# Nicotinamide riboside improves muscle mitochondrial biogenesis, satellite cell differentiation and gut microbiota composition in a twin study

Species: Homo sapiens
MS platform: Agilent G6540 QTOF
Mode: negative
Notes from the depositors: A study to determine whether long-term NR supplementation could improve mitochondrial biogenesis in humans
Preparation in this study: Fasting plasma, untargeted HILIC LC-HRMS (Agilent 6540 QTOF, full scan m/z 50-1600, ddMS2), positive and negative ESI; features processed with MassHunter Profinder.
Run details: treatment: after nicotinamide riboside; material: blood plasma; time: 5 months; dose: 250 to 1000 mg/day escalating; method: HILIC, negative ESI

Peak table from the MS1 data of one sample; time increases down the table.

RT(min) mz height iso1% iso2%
12.13 596.995 1.1e3 - -
12.13 242.990 9.7e2 - -
12.13 903.004 8.4e2 - -
12.14 560.996 1.2e3 - -
12.14 629.002 1.1e3 - -
12.14 673.002 1.0e3 - -
12.14 909.008 1.0e3 - -
12.14 797.003 9.7e2 - -
12.15 524.997 1.2e3 - -
12.15 637.005 1.2e3 - -
12.15 889.005 9.8e2 - -
12.16 753.000 9.8e2 - -
12.16 738.998 9.6e2 - -
12.16 1003.013 8.3e2 - -
12.17 382.994 1.3e3 - -
12.17 398.996 1.2e3 - -
12.17 316.994 1.1e3 - -
12.17 829.007 9.3e2 - -
12.17 786.998 9.3e2 - -
12.17 971.008 8.7e2 - -
12.18 573.000 1.2e3 - -
12.18 402.992 1.2e3 - -
12.18 578.998 1.1e3 - -
12.18 364.989 1.0e3 - -
12.18 606.996 1.0e3 - -
12.18 847.002 9.8e2 - -
12.18 292.989 9.8e2 - -
12.18 620.995 9.1e2 - -
12.18 1005.008 8.8e2 - -
12.18 240.992 8.6e2 - -
12.19 236.979 1.1e3 - -
12.19 841.007 1.0e3 - -
12.19 871.006 9.7e2 - -
12.19 286.993 8.3e2 - -
12.20 226.992 1.3e3 - -
12.20 542.998 1.3e3 - -
12.20 410.995 1.2e3 - -
12.20 487.004 1.0e3 - -
12.21 566.999 1.2e3 - -
12.21 695.004 1.2e3 - -
12.22 638.995 1.3e3 - -
12.23 278.991 1.2e3 - -
12.23 352.991 1.2e3 - -
12.23 378.993 1.2e3 - -
12.23 699.000 1.1e3 - -
12.23 328.993 1.0e3 - -
12.23 785.005 1.0e3 - -
12.23 791.005 1.0e3 - -
12.23 807.009 1.0e3 - -
12.25 334.989 1.3e3 - -
12.25 598.995 1.1e3 - -
12.25 430.992 1.0e3 - -
12.25 254.988 9.8e2 - -
12.25 797.010 9.0e2 - -
12.25 775.011 9.0e2 - -
12.26 338.994 1.3e3 - -
12.26 286.988 1.0e3 - -
12.26 643.004 9.8e2 - -
12.26 746.998 8.5e2 - -
12.27 685.000 1.2e3 - -
12.27 338.998 1.2e3 - -
12.27 708.996 1.2e3 - -
12.27 621.002 1.1e3 - -
12.27 384.990 1.1e3 - -
12.27 476.988 9.9e2 - -
12.27 380.998 9.7e2 - -
12.28 701.004 1.3e3 - -
12.28 585.002 1.2e3 - -
12.28 544.999 1.2e3 - -
12.28 364.995 1.2e3 - -
12.28 606.999 1.1e3 - -
12.29 755.000 1.0e3 - -
12.29 312.988 8.8e2 - -
12.30 502.993 1.2e3 - -
12.30 362.995 1.1e3 - -
12.30 805.008 1.1e3 - -
12.30 462.993 9.9e2 - -
12.30 861.006 8.7e2 - -
12.30 298.997 8.7e2 - -
12.31 604.993 1.1e3 - -
12.31 725.001 1.1e3 - -
12.31 791.005 1.0e3 - -
12.31 738.996 9.5e2 - -
12.31 1043.008 8.8e2 - -
12.32 578.996 1.2e3 - -
12.32 829.003 8.3e2 - -
12.34 831.007 1.2e3 - -
12.34 781.002 1.0e3 - -
12.34 741.001 9.7e2 - -
12.34 424.992 9.1e2 - -
12.34 897.005 9.0e2 - -
12.35 462.999 1.3e3 - -
12.35 278.992 1.1e3 - -
12.35 836.996 8.4e2 - -
12.36 442.996 1.3e3 - -
12.36 380.993 1.1e3 - -
12.36 923.003 9.7e2 - -
12.36 643.003 9.6e2 - -
12.36 742.997 9.4e2 - -
12.36 242.988 8.2e2 - -
12.37 460.990 1.0e3 - -
12.37 765.010 9.5e2 - -
12.37 328.989 9.2e2 - -
12.37 797.001 8.9e2 - -
12.39 572.995 1.2e3 - -
12.39 552.990 1.2e3 - -
12.40 666.996 1.2e3 - -
12.40 704.995 1.1e3 - -
12.41 654.998 1.2e3 - -
12.41 247.000 1.0e3 - -
12.41 849.000 9.2e2 - -
12.42 562.994 1.1e3 - -
12.42 731.010 8.3e2 - -
12.43 425.000 1.0e3 - -
12.44 344.993 1.2e3 - -
12.45 531.004 9.9e2 - -
12.46 633.000 1.2e3 - -
12.46 363.000 1.1e3 - -
